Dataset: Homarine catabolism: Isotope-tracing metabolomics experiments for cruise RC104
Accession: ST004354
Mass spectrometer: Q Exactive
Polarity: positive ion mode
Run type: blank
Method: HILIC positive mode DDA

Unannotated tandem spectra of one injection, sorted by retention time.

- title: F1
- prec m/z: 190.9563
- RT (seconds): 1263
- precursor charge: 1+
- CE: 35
* [190.9563,1000]
* [186.9812,40]
* [116.0705,37]
* [76.9189,34]
* [65.0958,37]
* [64.9643,36]

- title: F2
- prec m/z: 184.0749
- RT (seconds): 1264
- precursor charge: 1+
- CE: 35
* [179.0511,237]
* [179.0238,421]
* [161.0408,529]
* [161.0134,284]
* [156.0078,1000]
* [155.0068,379]
* [137.9973,809]
* [136.9964,250]
* [135.0614,331]
* [117.0511,310]

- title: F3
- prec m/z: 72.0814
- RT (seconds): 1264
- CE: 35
* [72.0815,1000]
* [57.0581,45]
* [55.0550,153]

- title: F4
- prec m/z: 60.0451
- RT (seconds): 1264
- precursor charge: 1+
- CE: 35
* [60.0815,8]
* [60.0451,1000]

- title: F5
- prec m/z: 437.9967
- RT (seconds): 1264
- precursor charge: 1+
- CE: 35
* [413.6617,179]
* [355.0334,180]
* [274.9597,1000]
* [198.1761,174]
* [165.0255,162]
* [130.9178,145]
* [116.0644,154]
* [72.0033,169]
* [71.9986,185]
* [69.0022,154]

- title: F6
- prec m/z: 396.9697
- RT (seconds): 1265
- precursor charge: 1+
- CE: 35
* [370.8969,458]
* [326.8862,545]
* [274.9605,443]
* [254.2199,408]
* [234.0150,703]
* [216.0056,954]
* [210.9999,881]
* [192.9895,1000]
* [144.0970,404]
* [117.0199,414]

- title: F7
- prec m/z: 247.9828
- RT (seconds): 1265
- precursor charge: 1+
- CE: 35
* [224.9440,651]
* [206.9340,510]
* [203.9930,91]
* [198.9713,163]
* [178.0141,1000]
* [173.0087,330]
* [154.9980,695]
* [141.0004,100]
* [136.9880,99]
* [76.9502,79]

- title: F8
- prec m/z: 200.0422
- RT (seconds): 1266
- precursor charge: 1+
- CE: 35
* [194.9867,610]
* [177.0261,1000]
* [176.9886,197]
* [176.9802,220]
* [176.9512,155]
* [159.0156,542]
* [154.0098,502]
* [153.0091,159]
* [150.9764,369]
* [135.9996,567]

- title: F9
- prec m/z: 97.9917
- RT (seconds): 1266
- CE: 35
* [56.9655,1000]

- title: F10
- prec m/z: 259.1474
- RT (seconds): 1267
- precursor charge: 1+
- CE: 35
* [253.9683,220]
* [236.0046,317]
* [235.9921,748]
* [230.9331,207]
* [220.0454,178]
* [220.0334,329]
* [212.9886,686]
* [212.9761,1000]
* [212.9605,148]
* [209.9682,179]

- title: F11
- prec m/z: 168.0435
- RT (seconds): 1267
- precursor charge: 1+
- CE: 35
* [168.0434,97]
* [163.0382,362]
* [145.0277,1000]
* [140.0223,153]
* [122.0119,317]
* [120.0326,690]
* [102.0223,796]
* [101.0256,42]
* [100.0247,45]
* [84.0119,75]

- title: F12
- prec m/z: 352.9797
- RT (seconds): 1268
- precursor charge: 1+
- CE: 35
* [326.8854,376]
* [311.8300,210]
* [294.7382,207]
* [239.0212,348]
* [234.0157,469]
* [220.2634,516]
* [216.0051,625]
* [211.0000,969]
* [192.9891,1000]
* [176.9637,176]
